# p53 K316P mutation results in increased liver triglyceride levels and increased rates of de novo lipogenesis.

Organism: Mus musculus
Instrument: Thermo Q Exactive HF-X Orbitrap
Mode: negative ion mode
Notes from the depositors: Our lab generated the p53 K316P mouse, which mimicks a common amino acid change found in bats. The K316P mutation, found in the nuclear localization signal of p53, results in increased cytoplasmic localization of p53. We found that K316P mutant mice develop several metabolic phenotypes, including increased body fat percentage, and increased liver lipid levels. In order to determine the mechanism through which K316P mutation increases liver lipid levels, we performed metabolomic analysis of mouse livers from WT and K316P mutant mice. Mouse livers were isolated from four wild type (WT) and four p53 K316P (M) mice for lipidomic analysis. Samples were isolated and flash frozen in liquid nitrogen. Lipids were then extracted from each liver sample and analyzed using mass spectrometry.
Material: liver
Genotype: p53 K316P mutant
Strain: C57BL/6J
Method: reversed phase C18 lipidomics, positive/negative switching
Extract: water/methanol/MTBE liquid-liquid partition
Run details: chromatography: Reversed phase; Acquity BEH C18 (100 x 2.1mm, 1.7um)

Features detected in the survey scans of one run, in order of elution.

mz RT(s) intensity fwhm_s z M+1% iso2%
1616.1855 637 1.8e8 5 1 105 53
1684.1732 637 4.1e6 4 1 84 -
820.5613 637 3.0e6 5 - - -
279.2329 637 2.6e6 8 - - -
508.3411 637 2.0e6 4 - - -
1552.1337 640 1.9e8 5 1 99 52
792.5559 640 4.1e7 8 1 52 -
218.7276 640 4.3e6 10 - - -
1502.1177 640 2.7e6 5 1 98 -
462.2997 640 1.5e6 6 - - -
766.5408 641 1.8e9 6 1 49 13
1534.0871 641 2.7e8 5 1 94 50
1576.1330 641 8.6e6 13 1 97 -
1560.0996 641 8.6e6 5 1 122 60
303.2332 641 8.1e6 8 - - -
1484.0710 641 6.4e6 5 1 90 -
480.3097 641 5.2e6 6 - - -
283.2644 641 4.2e6 8 - - -
1526.1172 641 4.1e6 8 1 89 -
716.5250 642 2.4e7 8 1 43 -
1556.0547 642 6.0e6 6 1 131 -
834.5279 643 1.4e7 9 1 53 -
1602.1494 643 6.3e6 5 1 91 81
880.6085 645 2.7e7 5 1 53 29
581.5268 645 1.5e7 5 1 35 -
820.5882 645 7.4e6 5 1 58 -
535.5211 645 1.9e6 8 - - -
856.6085 646 2.5e8 6 1 52 15
1578.1473 646 2.9e7 6 1 101 56
1642.2027 646 4.9e6 5 1 108 57
924.5954 646 3.5e6 5 1 43 -
796.5873 647 7.3e7 6 1 49 14
1555.1521 647 3.2e7 7 1 48 15
774.5454 647 2.9e7 7 1 49 -
1668.2175 647 1.1e7 6 1 115 73
1586.1515 647 2.2e6 5 1 116 56
1563.1530 647 2.0e6 5 1 78 -
1622.1326 647 1.6e6 13 1 98 73
838.5988 647 1.2e6 5 - - -
742.5408 649 4.5e8 7 1 47 12
1486.0871 649 2.4e7 7 1 90 42
1510.0859 649 1.5e7 8 1 88 45
1528.1325 649 6.2e6 8 1 89 42
742.9099 649 2.8e6 7 1 40 -
889.5815 649 2.4e6 9 1 66 -
1518.0873 649 2.3e6 7 1 134 73
750.5454 650 3.4e7 7 1 49 -
868.6087 650 1.4e7 7 1 52 17
810.5293 650 1.2e7 12 1 53 -
818.5946 650 8.1e6 7 1 59 -
808.5886 650 4.1e6 7 1 53 -
1566.1494 650 3.1e6 5 1 111 60
758.5721 650 3.1e6 8 1 32 -
1508.0692 650 3.0e6 5 1 106 -
1494.0911 650 2.4e6 5 1 135 -
762.5664 650 1.9e6 4 - - -
1516.1403 650 1.9e6 4 1 94 -
762.5083 650 1.4e6 34 - - -
915.5986 651 2.9e6 5 - - -
777.6129 651 1.5e6 7 1 49 -
815.6312 651 1.4e6 5 - - -
1532.0667 651 1.3e6 10 1 106 -
838.5613 653 4.6e6 30 1 56 -
826.5615 653 1.2e6 24 1 53 -
671.4669 653 1.1e6 50 1 46 -
790.5983 654 1.2e7 7 1 49 -
730.5743 654 5.0e6 7 1 54 -
779.5788 654 1.4e6 8 - - -
792.5560 655 4.2e7 6 1 53 -
1480.8905 655 1.6e7 5 1 86 37
764.5824 655 8.3e6 5 1 41 -
840.6135 655 4.4e6 7 1 39 -
704.5607 655 3.7e6 5 1 44 10
789.6133 655 3.1e6 5 - - -
860.5436 655 2.2e6 6 1 45 -
729.5932 655 1.9e6 5 - - -
906.6242 656 1.5e7 6 1 55 -
1630.1807 656 1.3e6 5 1 93 56
768.5558 658 1.3e8 7 1 47 -
844.6085 658 2.4e7 7 1 51 25
882.6241 658 1.7e7 7 1 50 15
784.5875 658 7.6e6 7 1 46 10
836.5436 658 6.2e6 7 1 54 -
788.5468 658 5.6e6 18 1 45 -
822.6033 658 4.6e6 7 1 54 20
1538.1161 658 3.9e6 7 1 76 46
1568.1649 658 2.1e6 5 1 101 -
1606.1781 658 2.0e6 7 1 63 -
1560.0992 658 1.5e6 5 1 83 101
1454.8753 659 4.3e7 7 1 80 39
1277.8109 659 2.2e6 7 1 80 28
1261.8157 659 2.1e6 7 1 78 30
1550.1144 659 1.7e6 7 1 83 -
750.5457 660 1.0e8 7 1 48 13
780.5562 660 4.3e7 5 1 50 13
776.5612 660 1.8e7 7 1 45 -
1520.1072 660 2.7e6 5 1 85 52
848.5453 660 1.9e6 8 1 36 -
730.5406 660 1.8e6 7 1 35 -
1533.1119 660 1.5e6 4 - - -
673.4825 660 1.3e6 55 - - -
1542.0809 660 1.2e6 5 - - -
818.5334 662 4.4e6 7 1 55 14
1251.7961 662 4.0e6 5 1 70 27
1235.8015 662 2.9e6 7 1 73 34
1502.0995 662 1.9e6 7 1 110 54
700.5301 663 8.6e6 7 1 41 -
816.6138 663 1.8e6 5 1 44 -
908.6397 666 3.7e6 8 1 54 -
870.6251 666 2.3e6 7 - - -
886.5585 666 1.8e6 7 1 55 -
818.5723 667 2.0e7 5 1 55 -
753.5639 667 4.2e6 5 1 29 -
862.5596 667 2.3e6 7 1 55 -
779.5803 667 1.8e6 7 - - -
1606.1780 667 1.5e6 5 1 97 -
702.5437 667 1.3e6 9 1 51 -
794.5722 668 5.5e7 7 1 50 13
806.5935 668 4.9e7 7 1 47 13
882.6245 668 4.5e7 5 1 54 17
746.5720 668 1.8e7 7 1 47 12
822.6062 668 1.3e7 5 1 51 14
756.5564 668 6.6e6 5 1 49 16
1594.2013 668 6.2e6 7 1 92 51
1670.2330 668 4.3e6 5 1 110 67
1582.1792 668 4.3e6 7 1 114 49
1556.1627 668 2.1e6 8 1 90 46
764.5616 668 1.2e6 11 1 60 -
1554.1467 668 1.2e6 8 - - -
849.5985 668 1.2e6 10 1 46 -
832.6093 670 2.1e8 8 1 51 14
772.5879 670 6.9e7 8 1 49 13
1620.2165 670 1.2e7 5 1 110 51
726.5457 670 5.9e6 8 1 43 -
900.5956 670 3.7e6 8 1 58 -
1688.2063 670 1.6e6 5 1 90 -
831.6527 671 5.7e6 12 - - -
1185.7366 671 5.2e6 9 1 65 31
1617.2552 671 4.2e6 9 1 104 42
1646.2299 671 2.3e6 9 1 93 41
885.6387 672 2.2e6 11 1 29 -
855.6614 673 5.0e7 7 1 53 15
795.6401 673 2.9e7 7 1 53 14
1643.2720 673 2.4e6 9 1 106 60
923.6486 673 2.3e6 7 1 57 -
812.5832 673 1.1e6 4 1 52 -
803.6302 675 5.1e7 7 1 50 14
743.6087 675 3.5e7 7 1 47 12
776.5617 675 3.6e6 7 1 49 -
1614.2936 675 2.1e6 5 1 98 58
871.6173 675 2.0e6 7 1 52 -
1669.2871 675 1.7e6 5 1 97 51
1500.9167 675 1.4e6 7 1 81 -
858.6249 676 7.3e7 7 1 54 16
829.6462 676 3.9e7 12 1 51 -
769.6244 676 2.4e7 12 1 51 14
798.6038 676 2.4e7 7 1 47 13
1468.8917 676 6.7e6 7 1 90 43
820.5855 676 4.1e6 16 1 55 -
728.5611 676 2.8e6 7 1 43 -
1673.2511 676 2.3e6 5 1 50 -
926.6122 676 2.0e6 8 1 51 21
897.6337 676 1.7e6 12 1 64 -
1588.2807 676 1.5e6 5 1 89 -
610.5425 676 1.2e6 7 - - -
1608.1970 677 1.9e6 7 1 101 52
1553.2050 677 1.4e6 5 1 73 63
794.5725 679 7.3e7 7 1 48 14
862.5605 679 4.3e6 7 1 57 21
1579.2185 679 1.7e6 7 1 83 63
753.5647 679 1.4e6 8 - - -
1590.1481 679 1.3e6 5 - - -
744.5566 680 4.0e7 8 1 45 -
718.5406 680 3.3e6 5 1 43 14
812.5439 680 3.2e6 7 1 42 16
826.6437 680 2.7e6 8 1 45 20
764.5616 680 1.7e6 5 - - -
1540.1316 680 1.2e6 5 1 79 49
780.6373 681 2.5e6 8 1 48 15
816.6151 681 1.2e6 7 1 58 48
884.6401 684 7.2e6 7 1 51 -
754.6215 684 4.5e6 7 1 47 11
800.6272 684 4.0e6 7 1 55 -
824.6192 684 2.0e6 7 1 60 -
790.5980 684 1.9e6 7 1 48 40
852.6581 684 1.6e6 5 1 54 22
806.6519 684 1.5e6 9 1 55 -
802.5772 685 1.0e7 7 1 53 21
770.5721 687 2.2e7 11 1 46 -
875.6873 687 2.7e6 7 1 59 20
838.5607 687 2.2e6 15 - - -
815.6661 687 1.8e6 5 1 43 -
910.6554 687 1.1e6 9 - - -
778.5772 688 2.4e7 7 1 49 -
609.5584 688 1.4e7 7 1 39 8
599.5296 688 2.4e6 7 1 37 33
846.6246 688 2.3e6 7 1 57 11
563.5528 688 2.3e6 7 1 41 12
846.5647 688 2.1e6 7 1 51 -
677.5459 688 1.2e6 7 1 47 -
